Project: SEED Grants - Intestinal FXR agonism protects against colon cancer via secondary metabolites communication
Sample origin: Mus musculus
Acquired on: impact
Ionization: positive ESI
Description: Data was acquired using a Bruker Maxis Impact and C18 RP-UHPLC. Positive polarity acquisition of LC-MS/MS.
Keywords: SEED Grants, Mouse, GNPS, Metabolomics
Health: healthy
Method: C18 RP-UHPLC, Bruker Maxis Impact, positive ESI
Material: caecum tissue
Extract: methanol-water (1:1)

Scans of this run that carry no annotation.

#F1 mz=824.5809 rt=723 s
117.0914/49
175.1326/61
186.1240/49
233.1753/56
409.2655/71
438.2874/82
447.2936/60
467.3085/83
496.3283/87
505.3329/59
525.3515/80
525.8535/60
554.3715/100
554.8728/58
563.3748/57
583.3915/81
612.4140/76
621.4188/46
641.4326/66
670.4543/70
670.9542/47
679.4614/53
699.4732/47
728.4981/60
728.9964/48
737.5009/60
757.5168/48
795.5439/70

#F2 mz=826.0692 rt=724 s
186.1226/15
233.1748/17
380.2455/15
409.2661/25
438.2868/24
447.2941/18
467.3065/19
496.3296/32
496.8318/16
505.3349/15
525.3500/23
525.8531/18
554.3704/28
554.8727/20
583.3940/26
583.8958/16
612.4128/28
612.9146/19
641.4312/20
641.9341/18
670.4540/22
670.9581/20
679.4604/15
699.4748/22
728.4998/19
737.5019/17
795.5485/16
826.0682/100

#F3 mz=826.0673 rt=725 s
186.1238/13
380.2455/13
409.2655/16
438.2881/16
447.2932/11
454.9671/10
467.3095/15
473.9836/10
493.3250/10
496.3298/20
512.6713/11
525.3501/15
525.8544/10
554.3714/20
554.8728/12
583.3914/19
612.4140/16
612.9185/14
641.4359/19
641.9365/15
670.4540/14
670.9578/12
699.4752/12
728.4990/12
728.9964/12
757.5180/11
795.5425/11
826.0690/100

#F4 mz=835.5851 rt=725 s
117.0912/63
157.1221/69
186.1233/100
233.1711/99
351.2275/70
380.7466/59
429.2841/59
454.9639/84
467.3056/65
469.3045/60
473.9782/57
547.8688/56
554.3669/84
583.3936/68
583.8948/62
605.3990/53
612.4209/72
634.4425/54
641.4289/75
642.4348/53
670.4570/82
692.4642/61
692.9647/55
699.4721/55
737.5169/69
795.5373/66
832.8215/59
833.0865/69

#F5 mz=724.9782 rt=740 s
582.0153/8
602.0191/8
681.9618/8
683.9529/19
701.9629/100
702.9606/12
703.9583/32
704.9661/4
711.9553/15
713.9439/6
724.9775/5

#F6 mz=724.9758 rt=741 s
582.0147/11
602.0180/5
663.9437/6
681.9534/16
683.9496/25
685.9420/8
701.9604/100
702.9635/15
703.9586/37
711.9558/15
724.9742/5
